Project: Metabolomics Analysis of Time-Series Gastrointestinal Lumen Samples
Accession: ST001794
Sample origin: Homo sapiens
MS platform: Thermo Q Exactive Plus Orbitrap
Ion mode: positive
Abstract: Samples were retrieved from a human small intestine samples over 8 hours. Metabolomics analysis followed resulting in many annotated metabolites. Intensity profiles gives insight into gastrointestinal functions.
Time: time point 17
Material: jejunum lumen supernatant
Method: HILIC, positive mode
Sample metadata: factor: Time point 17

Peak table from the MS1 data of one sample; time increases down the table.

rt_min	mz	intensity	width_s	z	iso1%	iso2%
8.78	266.1118	6.3e5	4	-	-	-
8.78	381.1753	3.5e5	3	-	-	-
8.78	614.3156	2.8e5	2	-	-	-
8.78	439.1835	2.2e5	3	-	-	-
8.78	118.0865	2.2e6	6	-	-	-
8.78	227.1032	1.8e6	4	1	13	-
8.78	245.1138	1.8e6	4	1	10	-
8.78	230.1143	8.8e5	5	-	-	-
8.78	341.1440	5.7e5	3	-	-	-
8.78	799.3956	5.5e5	4	2	118	-
8.78	431.2146	3.5e5	7	-	-	-
8.78	391.2347	2.7e5	5	-	-	-
8.78	385.2568	2.5e5	9	-	-	-
8.78	340.1986	2.3e5	4	-	-	-
8.78	263.1068	2.2e5	6	-	-	-
8.79	252.0961	1.1e6	4	1	12	-
8.79	63.0635	6.9e5	3	-	-	-
8.79	267.0960	6.8e5	4	-	-	-
8.79	88.0395	3.7e5	3	-	-	-
8.79	560.2579	3.1e5	3	-	-	-
8.79	91.0583	2.6e5	4	-	-	-
8.79	366.2145	2.1e5	15	-	-	-
8.80	331.1620	1.9e6	3	1	13	-
8.80	302.1354	1.4e6	2	1	10	-
8.80	353.1440	5.4e5	3	1	9	-
8.80	311.1335	2.4e5	3	-	-	-
8.81	191.1031	1.1e6	3	1	5	-
8.81	213.0853	4.0e5	2	-	-	-
8.81	153.0329	3.5e5	5	-	-	-
8.81	379.2327	2.6e5	3	-	-	-
8.82	179.1289	1.2e6	3	2	16	-
8.82	214.1480	6.6e5	5	-	-	-
8.82	322.1883	4.5e5	3	-	-	-
8.82	150.0142	3.3e5	4	-	-	-
8.82	297.1090	2.7e5	3	-	-	-
8.82	334.1617	2.4e5	3	-	-	-
8.82	663.2364	2.1e5	3	-	-	-
8.82	288.2038	2.2e6	3	1	10	-
8.82	523.2498	2.6e5	4	-	-	-
8.83	315.1671	1.4e6	5	1	16	-
8.84	88.0759	2.5e6	3	-	-	-
8.84	337.1490	5.3e5	3	1	18	-
8.85	388.1824	8.7e5	3	1	14	-
8.86	360.1510	6.4e5	4	1	16	-
8.86	177.0251	4.6e5	4	-	-	-
8.86	707.2235	4.5e5	3	1	24	-
8.86	475.1778	3.9e5	3	-	-	-
8.86	748.2502	4.7e5	5	1	30	-
8.86	375.1884	4.1e5	4	-	-	-
8.86	214.1509	3.0e5	2	-	-	-
8.86	419.2023	2.9e5	3	-	-	-
8.86	367.1111	2.4e5	4	-	-	-
8.86	297.1177	2.2e5	3	-	-	-
8.87	397.2204	2.6e6	4	1	21	-
8.87	158.0619	1.5e6	4	1	9	-
8.87	397.1704	4.5e5	3	-	-	-
8.87	89.0758	3.2e5	1	-	-	-
8.87	116.0345	2.6e5	4	-	-	-
8.87	214.0710	2.5e5	42	-	-	-
8.87	340.1989	2.4e5	3	-	-	-
8.88	319.1409	2.5e6	4	1	17	-
8.88	136.0800	2.4e6	4	-	-	-
8.88	118.0865	2.2e6	7	1	8	-
8.88	87.0634	1.4e6	1	-	-	-
8.88	384.1509	1.3e6	3	1	16	-
8.88	116.1073	1.1e6	6	-	-	-
8.88	122.0967	8.4e5	6	-	-	-
8.88	83.0605	7.9e5	17	-	-	-
8.88	436.7464	7.7e5	3	2	37	-
8.88	87.0555	4.5e5	4	-	-	-
8.88	610.2819	3.8e5	4	1	26	-
8.88	493.1964	3.1e5	3	-	-	-
8.88	134.0645	3.0e5	3	-	-	-
8.88	872.4853	2.7e5	3	1	53	-
8.88	588.3010	2.4e5	3	-	-	-
8.89	118.0654	2.5e6	18	-	-	-
8.89	135.0815	2.1e6	2	1	6	-
8.89	302.1354	1.0e6	3	-	-	-
8.89	152.0830	1.0e6	3	-	-	-
8.89	240.0962	9.4e5	4	1	8	-
8.89	173.0617	8.5e5	3	-	-	-
8.89	204.0873	8.2e5	3	-	-	-
8.89	423.2360	7.2e5	3	1	30	-
8.89	88.0697	7.0e5	3	-	-	-
8.89	175.0743	5.9e5	2	-	-	-
8.89	89.0759	5.2e5	2	-	-	-
8.89	107.0866	4.5e5	3	-	-	-
8.89	577.2611	3.9e5	4	1	32	-
8.89	149.0580	3.0e5	3	-	-	-
8.89	152.0321	2.7e5	3	-	-	-
8.89	531.2042	2.6e5	3	-	-	-
8.89	422.1071	2.4e5	2	-	-	-
8.89	555.2783	2.1e5	4	-	-	-
8.90	102.1280	1.9e6	20	-	-	-
8.90	200.1035	1.9e6	3	1	8	-
8.90	294.1821	1.1e6	4	1	15	-
8.90	333.1929	8.3e5	3	1	18	-
8.90	150.0734	8.1e5	3	-	-	-
8.90	105.0740	7.4e5	3	-	-	-
8.90	86.0571	7.3e5	3	-	-	-
8.90	85.0479	4.8e5	3	-	-	-
8.90	339.0783	2.8e5	4	-	-	-
8.90	140.1267	2.1e5	9	-	-	-
8.90	447.2093	2.0e5	2	-	-	-
8.90	304.1511	6.2e5	3	1	11	-
8.90	214.1449	5.3e5	6	-	-	-
8.90	214.0300	5.1e5	9	-	-	-
8.90	274.1403	4.9e5	5	-	-	-
8.90	570.7321	3.7e5	2	2	72	-
8.91	141.0007	2.6e6	95	-	-	-
8.91	214.1023	1.1e6	49	-	-	-
8.91	192.0248	5.8e5	5	-	-	-
8.91	581.7235	3.1e5	2	-	-	-
8.91	793.3825	2.9e5	3	-	-	-
8.91	214.1092	2.6e5	25	-	-	-
8.92	456.2939	7.0e5	4	1	22	-
8.93	241.0800	1.6e6	2	1	11	-
8.93	700.3526	5.6e5	3	1	33	-
8.93	367.1220	5.4e5	3	1	23	-
8.93	722.3346	3.8e5	3	1	46	-
8.93	361.1727	2.4e5	3	-	-	-
8.93	334.1615	2.0e5	2	-	-	-
8.93	88.0759	2.5e6	13	-	-	-
8.93	282.1069	2.5e5	2	-	-	-
8.93	98.0967	2.4e5	6	-	-	-
8.94	353.1440	1.1e6	3	1	16	-
8.94	199.0693	5.2e5	2	1	23	-
8.94	214.0710	2.4e5	4	-	-	-
8.95	288.2037	1.7e6	5	1	12	-
8.95	540.2025	8.7e5	2	-	-	-
8.95	214.1503	5.1e5	3	-	-	-
8.95	641.3998	2.2e5	3	-	-	-
8.96	381.0803	5.9e5	3	1	10	-
8.97	91.0390	7.0e5	1	-	-	-
8.97	709.2290	6.2e5	2	-	-	-
8.97	109.0283	4.9e5	1	-	-	-
8.97	383.2050	3.3e5	3	-	-	-
8.97	91.2746	2.4e5	3	-	-	-
8.97	78.5785	2.4e5	2	-	-	-
8.97	269.1616	1.9e6	4	1	13	-
8.97	177.0874	1.5e6	4	-	-	-
8.97	518.2206	8.4e5	3	-	-	-
8.97	519.2044	7.5e5	3	1	27	-
8.97	221.1138	6.2e5	5	-	-	-
8.97	229.1300	6.0e5	4	-	-	-
8.97	86.0316	5.8e5	2	-	-	-
8.97	188.1761	5.5e5	3	-	-	-
8.97	572.2309	4.4e5	2	-	-	-
8.97	304.1511	2.9e5	3	-	-	-
8.97	419.2145	2.3e5	3	-	-	-
8.98	403.1833	2.2e6	3	1	16	-
8.98	456.2087	1.3e6	5	1	16	-
8.98	147.0767	1.2e6	5	-	-	-
8.98	152.1082	8.7e5	6	-	-	-
8.98	113.0712	4.7e5	2	-	-	-
8.98	489.1185	4.3e5	3	-	-	-
8.98	494.2245	3.3e5	2	-	-	-
8.98	364.1545	3.3e5	3	-	-	-
8.98	405.1992	3.0e5	2	-	-	-
8.98	375.1886	2.5e5	4	-	-	-
8.98	227.1031	2.1e5	2	-	-	-
8.99	493.1969	2.6e6	5	1	25	-
8.99	69.0337	2.4e6	2	-	-	-
8.99	99.0443	2.1e6	2	-	-	-
8.99	61.0287	2.1e6	2	-	-	-
8.99	495.2094	1.2e6	5	1	19	-
8.99	475.1782	9.1e5	5	1	27	-
8.99	198.0531	8.1e5	2	-	-	-
8.99	73.0284	6.8e5	2	-	-	-
8.99	87.0442	3.8e5	2	-	-	-
8.99	478.1967	3.4e5	5	-	-	-
8.99	448.1671	3.2e5	5	-	-	-
8.99	338.1388	2.7e5	3	-	-	-
8.99	680.8559	2.5e5	4	-	-	-
9.00	139.1233	1.8e6	9	-	-	-
9.00	204.0984	1.4e6	4	-	-	-
9.00	561.2151	1.3e6	3	1	18	-
9.00	163.0521	3.3e5	2	-	-	-
9.00	98.0320	2.3e6	3	-	-	-
9.00	181.0711	2.3e6	4	-	-	-
9.00	360.1772	1.3e6	8	-	-	-
9.00	360.1720	1.1e6	8	-	-	-
9.00	73.0285	1.1e6	4	-	-	-
9.00	343.1489	8.6e5	8	-	-	-
9.00	346.1321	4.3e5	3	-	-	-
9.00	546.2149	3.0e5	3	-	-	-
9.00	568.8386	2.6e5	4	-	-	-
9.00	308.1065	2.4e5	7	-	-	-
9.00	304.1804	2.2e5	8	-	-	-
9.01	626.2095	8.4e5	3	-	-	-
9.01	80.0496	2.5e5	5	-	-	-
9.02	217.1551	5.2e5	4	-	-	-
9.02	87.0328	3.0e5	2	-	-	-
9.02	672.3526	2.7e5	2	-	-	-
9.02	71.0493	2.7e5	7	-	-	-
9.03	401.1775	1.8e6	10	1	15	-
9.03	387.1618	1.6e6	11	-	-	-
9.03	320.1460	1.1e6	3	-	-	-
9.03	319.1621	5.2e5	3	-	-	-
9.03	360.2804	4.8e5	6	-	-	-
9.03	555.2895	3.9e5	2	-	-	-
9.03	489.1935	3.5e5	5	-	-	-
9.03	248.1247	3.0e5	3	-	-	-
9.03	290.0959	2.9e5	5	-	-	-
9.03	245.1138	2.7e5	6	-	-	-
9.03	302.1355	2.5e5	3	-	-	-
9.03	857.4447	1.2e6	3	2	79	-
9.03	416.2147	6.5e5	3	-	-	-
9.03	346.1615	4.0e5	4	-	-	-
9.03	451.1859	4.0e5	5	-	-	-
9.04	619.2943	4.3e5	3	-	-	-
9.04	590.2792	2.9e5	2	-	-	-
9.05	97.0313	4.7e5	4	-	-	-
9.05	127.0416	3.1e5	5	-	-	-
9.06	375.1598	2.4e5	5	-	-	-
9.06	372.1885	9.0e5	4	-	-	-
9.06	476.2364	2.8e5	2	-	-	-
9.07	271.0821	9.4e5	8	-	-	-
9.07	447.3476	2.8e5	5	-	-	-
9.08	90.0357	2.0e6	8	-	-	-
9.08	289.0926	1.9e6	8	-	-	-
9.08	73.0285	1.7e6	3	-	-	-
9.08	307.1031	1.7e6	8	-	-	-
9.08	85.7791	1.6e6	8	-	-	-
9.08	186.0766	1.4e6	8	-	-	-
9.08	649.2207	1.4e6	3	1	23	-
9.08	103.0392	1.3e6	5	-	-	-
9.08	90.0375	1.1e6	8	-	-	-
9.08	487.1669	1.1e6	3	1	16	-
9.08	81.2766	1.0e6	7	-	-	-
9.08	505.1776	9.3e5	3	-	-	-
9.08	85.7808	9.0e5	8	-	-	-
9.08	237.0910	8.1e5	4	-	-	-
9.08	168.0659	6.8e5	8	-	-	-
9.08	162.0765	6.7e5	5	-	-	-
9.08	117.0549	6.5e5	4	-	-	-
9.08	81.2781	5.8e5	7	-	-	-
9.08	650.8556	4.5e5	3	-	-	-
9.08	361.1741	4.3e5	4	-	-	-
9.08	78.0279	4.2e5	3	-	-	-
9.08	101.0236	3.7e5	3	-	-	-
9.08	76.1361	3.7e5	3	-	-	-
9.08	684.2569	3.1e5	3	-	-	-
9.08	90.2867	2.6e5	8	-	-	-
9.08	365.0954	2.5e5	4	-	-	-
9.09	87.0443	6.7e5	4	-	-	-
9.09	88.0759	2.2e6	4	-	-	-
9.09	77.0388	1.3e6	4	-	-	-
9.10	227.6553	1.9e6	5	2	22	-
9.10	398.7139	1.9e6	5	2	34	-
9.10	569.7726	1.2e6	4	2	59	-
9.10	607.3215	7.2e5	4	2	55	-
9.10	519.2045	5.6e5	6	-	-	-
9.10	547.1990	3.1e5	3	-	-	-
9.10	205.0826	2.6e5	3	-	-	-
9.10	651.3569	2.2e5	5	-	-	-
9.11	203.1509	1.7e6	4	1	8	-
9.11	334.1617	1.7e6	2	1	15	-
9.11	501.1951	1.7e6	2	1	21	-
9.11	374.1561	1.0e6	7	-	-	-
9.11	522.2041	9.3e5	3	-	-	-
9.11	288.2038	8.8e5	6	-	-	-
9.11	433.7777	6.4e5	2	-	-	-
9.11	97.0435	3.7e5	6	-	-	-
9.11	757.3742	3.7e5	5	1	59	-
9.11	445.1940	3.6e5	2	-	-	-
9.11	417.1981	2.5e5	2	-	-	-
9.11	489.1940	2.3e5	1	-	-	-
9.11	513.2297	2.1e5	4	-	-	-
9.12	72.0810	1.8e6	22	-	-	-
9.12	275.1358	8.6e5	2	-	-	-
9.12	254.1239	2.7e5	3	-	-	-
9.12	319.1620	6.6e5	2	-	-	-
9.12	593.2791	5.9e5	3	1	23	-
9.12	409.2090	4.5e5	2	-	-	-
9.12	146.9807	3.7e5	20	-	-	-
9.12	326.1832	3.4e5	7	-	-	-
9.13	789.4275	1.9e6	5	1	47	12
9.13	356.1938	7.5e5	3	-	-	-
9.13	542.1436	2.8e5	2	-	-	-
9.13	402.2470	2.1e5	2	-	-	-
9.14	118.0654	2.3e6	3	-	-	-
9.14	591.2259	1.6e6	3	1	26	-
9.14	475.2160	6.6e5	3	-	-	-
9.15	497.1977	3.9e5	2	-	-	-
9.15	395.2174	2.4e5	8	-	-	-
9.15	343.2351	1.3e6	4	1	17	-
9.15	115.1233	7.5e5	4	-	-	-
9.15	381.0804	6.2e5	12	-	-	-
9.15	177.0874	4.8e5	4	-	-	-
9.15	223.0755	3.8e5	4	-	-	-
9.15	525.3412	3.8e5	4	1	33	-
9.15	210.1974	3.0e5	26	-	-	-
9.15	78.5784	2.5e5	9	-	-	-
9.16	383.2048	8.9e5	3	1	21	-
9.16	375.1886	6.7e5	3	-	-	-
9.16	70.0653	2.7e5	21	-	-	-
9.16	560.2314	2.5e5	2	-	-	-
9.17	139.1233	1.9e6	5	-	-	-
9.17	248.1248	1.9e6	3	1	10	-
9.17	218.1141	1.4e6	3	-	-	-
9.17	684.3945	2.5e5	4	-	-	-
9.18	88.0759	2.4e6	4	-	-	-
9.18	141.0007	2.4e6	4	1	10	-
9.18	267.1019	4.5e5	3	-	-	-
9.18	317.2195	2.5e5	3	-	-	-
9.18	240.0964	2.1e5	2	-	-	-
9.19	631.3207	5.4e5	3	2	60	-
9.19	602.3149	4.1e5	3	1	28	-
9.19	484.2526	4.1e5	3	-	-	-
9.19	417.2101	3.8e5	2	-	-	-
9.19	439.1924	2.5e5	2	-	-	-
9.19	77.0387	1.6e6	10	1	9	-
9.19	116.1073	9.9e5	5	-	-	-
9.19	117.1389	3.9e5	20	-	-	-
9.20	445.2402	2.4e6	4	1	20	2
9.20	118.0865	2.1e6	2	-	-	-
9.22	214.0323	6.6e5	16	-	-	-
9.22	100.1123	5.6e5	25	-	-	-
9.22	206.1526	3.8e5	5	2	43	-
9.23	329.1480	3.6e5	3	-	-	-
9.23	111.0920	2.5e6	33	-	-	-
9.23	204.0985	6.6e5	3	1	7	-
9.23	235.0933	4.0e5	3	-	-	-
9.24	72.0810	1.9e6	10	-	-	-
9.24	249.1088	1.1e6	3	-	-	-
9.24	547.1994	4.9e5	6	1	22	-
9.24	231.0989	3.9e5	3	-	-	-
9.24	278.1541	3.3e5	4	-	-	-
9.25	361.2455	1.0e6	4	1	15	-
9.25	526.2635	6.4e5	3	1	23	-
9.25	549.2150	2.2e5	4	-	-	-
9.26	207.0981	9.9e5	4	1	8	-
9.26	571.3217	3.4e5	3	-	-	-
9.26	212.0748	2.2e5	28	-	-	-
9.27	88.0759	2.5e6	10	-	-	-
9.27	139.1233	1.9e6	27	1	11	-
9.27	722.3222	3.1e5	3	-	-	-
9.27	357.2507	2.2e5	3	-	-	-
9.27	274.1881	1.6e6	3	1	12	-
9.27	90.0916	9.1e5	13	-	-	-
9.27	535.2889	7.2e5	4	1	31	-
9.27	214.1453	5.6e5	17	-	-	-
9.27	179.1289	2.6e5	4	2	15	-
9.28	317.1465	4.1e5	7	-	-	-
9.28	185.1290	2.5e5	3	-	-	-
9.29	348.1412	6.0e5	3	-	-	-
9.29	546.2419	4.0e5	3	1	21	-
9.29	339.1286	3.2e5	4	-	-	-
9.29	517.2816	2.5e5	4	1	20	-
9.29	598.2083	2.1e5	3	-	-	-
9.30	118.0654	2.3e6	9	-	-	-
9.30	248.1249	2.1e6	3	1	9	-
9.30	205.0826	1.6e6	6	1	7	-
9.30	234.1092	1.3e6	3	1	9	-
9.30	187.0718	1.1e6	3	-	-	-
9.30	115.1233	8.5e5	42	1	5	-
9.30	462.2207	4.3e5	3	1	18	-
9.30	270.1071	3.6e5	3	-	-	-
9.30	256.0912	3.4e5	3	-	-	-
9.30	227.0646	3.2e5	6	-	-	-
9.30	214.0711	2.8e5	27	-	-	-
9.30	612.2235	2.1e5	3	-	-	-
9.31	305.1464	8.4e5	3	1	17	-
9.31	163.0718	6.2e5	3	-	-	-
9.31	361.1727	5.3e5	3	1	23	-
9.31	327.1285	4.5e5	3	-	-	-
9.31	484.2028	3.9e5	3	1	25	-
9.31	505.1892	2.1e5	2	-	-	-
9.31	442.1931	7.7e5	5	1	19	-
9.31	416.2626	6.7e5	3	1	7	-
9.31	255.1459	6.6e5	4	-	-	-
9.31	440.1080	5.9e5	4	-	-	-
9.31	298.1019	5.6e5	3	-	-	-
9.31	392.1496	3.7e5	6	1	10	-
9.31	373.1728	3.5e5	6	-	-	-
9.31	389.2406	2.6e5	3	-	-	-
9.31	431.3853	2.1e5	23	-	-	-
9.32	175.1446	1.1e6	3	-	-	-
9.33	116.1073	9.7e5	7	-	-	-
9.33	214.1481	6.0e5	5	1	11	-
9.33	204.0985	3.6e5	3	-	-	-
9.33	527.1598	2.7e5	3	-	-	-
9.34	134.0451	1.2e6	2	-	-	-
9.34	802.3439	4.4e5	3	2	88	-
9.34	77.0387	1.7e6	13	-	-	-
9.34	299.0858	1.2e6	3	1	10	-
9.34	259.0932	1.1e6	3	1	10	-
9.34	100.1123	4.8e5	4	-	-	-
9.34	371.6911	2.6e5	3	2	35	-
9.34	190.0829	2.1e5	2	-	-	-
9.35	137.0640	2.5e6	12	1	4	-
9.35	457.2493	1.3e6	4	2	44	-
9.35	88.1123	5.9e5	14	-	-	-
9.35	641.2028	5.6e5	3	1	24	-
9.35	281.6593	5.4e5	5	2	36	-
9.35	619.2204	4.7e5	3	1	26	-
9.35	344.1395	4.7e5	3	-	-	-
9.35	562.3109	4.6e5	4	1	25	-
9.36	118.0865	2.3e6	11	-	-	-
